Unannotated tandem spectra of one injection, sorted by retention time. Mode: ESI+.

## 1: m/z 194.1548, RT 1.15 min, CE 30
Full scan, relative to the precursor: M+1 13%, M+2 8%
m/z | 98.0605 | 135.0445 | 194.1546
rel_int | 0.01 | 0.06 | 1.00

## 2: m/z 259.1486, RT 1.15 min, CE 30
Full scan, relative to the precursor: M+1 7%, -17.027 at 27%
m/z | 82.1508 | 126.3024 | 127.0145 | 202.5345
rel_int | 0.77 | 0.72 | 0.83 | 1.00

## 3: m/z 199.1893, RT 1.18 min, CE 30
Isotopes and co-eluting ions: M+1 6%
m/z | 74.0967 | 197.1014 | 199.1895
rel_int | 0.01 | 0.01 | 1.00

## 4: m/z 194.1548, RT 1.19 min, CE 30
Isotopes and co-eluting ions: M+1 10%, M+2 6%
m/z | 135.0446 | 194.1546
rel_int | 0.07 | 1.00

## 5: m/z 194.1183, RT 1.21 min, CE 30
m/z | 98.0602 | 135.0446 | 194.1201
rel_int | 0.05 | 0.34 | 1.00

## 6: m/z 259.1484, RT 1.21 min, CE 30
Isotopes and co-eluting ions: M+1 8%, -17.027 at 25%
m/z | 93.9715 | 124.8533
rel_int | 1.00 | 0.95

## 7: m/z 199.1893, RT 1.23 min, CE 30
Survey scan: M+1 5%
m/z | 74.0965 | 199.1894
rel_int | 0.01 | 1.00

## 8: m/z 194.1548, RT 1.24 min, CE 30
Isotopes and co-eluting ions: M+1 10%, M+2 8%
m/z | 98.0603 | 135.0445 | 194.1546
rel_int | 0.01 | 0.05 | 1.00

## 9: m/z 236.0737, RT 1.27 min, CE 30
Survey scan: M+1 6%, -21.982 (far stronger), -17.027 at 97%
m/z | 73.1028 | 90.9193 | 104.0711 | 141.0012 | 141.1411 | 156.9900 | 171.1210 | 219.0483 | 228.9237 | 236.0733
rel_int | 0.06 | 0.06 | 0.63 | 0.16 | 0.06 | 0.06 | 0.09 | 1.00 | 0.08 | 0.09

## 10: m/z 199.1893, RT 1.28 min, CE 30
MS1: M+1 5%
m/z | 74.0965 | 199.1895
rel_int | 0.01 | 1.00

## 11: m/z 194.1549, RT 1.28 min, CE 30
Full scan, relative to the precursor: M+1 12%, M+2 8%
m/z | 98.0603 | 135.0445 | 194.1547
rel_int | 0.01 | 0.06 | 1.00

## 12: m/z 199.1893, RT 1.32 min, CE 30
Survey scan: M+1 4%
m/z | 74.0967 | 83.0857 | 199.1894
rel_int | 0.01 | 0.01 | 1.00

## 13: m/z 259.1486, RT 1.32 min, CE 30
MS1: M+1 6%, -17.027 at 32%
m/z | 88.9792 | 167.0879 | 203.9812
rel_int | 0.83 | 0.81 | 1.00

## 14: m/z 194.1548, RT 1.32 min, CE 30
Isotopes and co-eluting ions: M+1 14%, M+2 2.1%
m/z | 98.0604 | 135.0445 | 194.1547
rel_int | 0.01 | 0.06 | 1.00

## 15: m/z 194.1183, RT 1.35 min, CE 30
m/z | 98.0601 | 135.0444 | 194.1203
rel_int | 0.06 | 0.39 | 1.00

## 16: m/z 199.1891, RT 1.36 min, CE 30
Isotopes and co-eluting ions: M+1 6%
m/z | 74.0966 | 83.0856 | 100.0765 | 197.0836 | 199.1894
rel_int | 0.01 | 0.01 | 0.01 | 0.01 | 1.00

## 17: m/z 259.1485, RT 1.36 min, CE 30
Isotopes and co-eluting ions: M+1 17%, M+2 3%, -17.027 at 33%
m/z | 82.9546 | 125.6054 | 152.2851 | 189.5153 | 197.6514 | 202.5410
rel_int | 0.77 | 0.72 | 0.76 | 0.77 | 0.75 | 1.00

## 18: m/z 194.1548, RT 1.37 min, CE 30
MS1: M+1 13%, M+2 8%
m/z | 98.0601 | 135.0446 | 194.1546
rel_int | 0.01 | 0.06 | 1.00

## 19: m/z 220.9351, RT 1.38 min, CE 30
m/z | 90.9770
rel_int | 1.00

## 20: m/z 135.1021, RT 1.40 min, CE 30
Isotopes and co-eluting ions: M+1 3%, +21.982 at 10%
m/z | 70.0438 | 73.0650 | 109.0886
rel_int | 0.95 | 1.00 | 0.87

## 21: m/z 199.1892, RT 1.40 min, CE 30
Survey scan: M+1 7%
m/z | 74.0965 | 199.1893
rel_int | 0.01 | 1.00

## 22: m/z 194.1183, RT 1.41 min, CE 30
m/z | 135.0446 | 194.1199
rel_int | 0.35 | 1.00

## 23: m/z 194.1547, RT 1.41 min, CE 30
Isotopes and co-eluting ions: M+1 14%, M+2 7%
m/z | 98.0603 | 135.0445 | 194.1547
rel_int | 0.01 | 0.07 | 1.00

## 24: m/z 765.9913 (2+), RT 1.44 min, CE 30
m/z | 86.0966 | 104.1073 | 146.9823 | 196.9003 | 313.2743 | 459.2495 | 460.2520 | 518.3232 | 519.3263 | 1013.6547
rel_int | 0.13 | 1.00 | 0.14 | 0.05 | 0.09 | 0.83 | 0.07 | 0.95 | 0.09 | 0.12

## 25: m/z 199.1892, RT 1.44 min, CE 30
m/z | 74.0966 | 196.8972 | 199.1894
rel_int | 0.01 | 0.01 | 1.00

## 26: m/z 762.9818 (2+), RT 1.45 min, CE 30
m/z | 86.0968 | 104.1073 | 478.3313 | 515.3183 | 762.9823
rel_int | 0.08 | 1.00 | 0.08 | 0.09 | 0.19

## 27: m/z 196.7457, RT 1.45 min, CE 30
m/z | 81.0700 | 84.0446 | 95.0858
rel_int | 0.82 | 1.00 | 0.99

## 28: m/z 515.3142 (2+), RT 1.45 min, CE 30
m/z | 86.0968 | 104.1073 | 313.2758 | 478.3321 | 485.7780 | 515.3143 | 926.5229
rel_int | 0.12 | 1.00 | 0.06 | 0.13 | 0.06 | 0.41 | 0.06

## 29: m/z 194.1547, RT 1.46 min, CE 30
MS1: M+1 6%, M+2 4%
m/z | 98.0602 | 135.0446 | 194.1546
rel_int | 0.01 | 0.05 | 1.00

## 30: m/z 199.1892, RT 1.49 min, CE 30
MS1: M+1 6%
m/z | 74.0966 | 83.0858 | 100.0758 | 199.1894
rel_int | 0.01 | 0.01 | 0.01 | 1.00

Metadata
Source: Homo sapiens
MS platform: Thermo Q Exactive Plus Orbitrap
Run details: time: time point 6; method: CSH, positive mode; material: jejunum lumen supernatant; factor: Time point 6
Study: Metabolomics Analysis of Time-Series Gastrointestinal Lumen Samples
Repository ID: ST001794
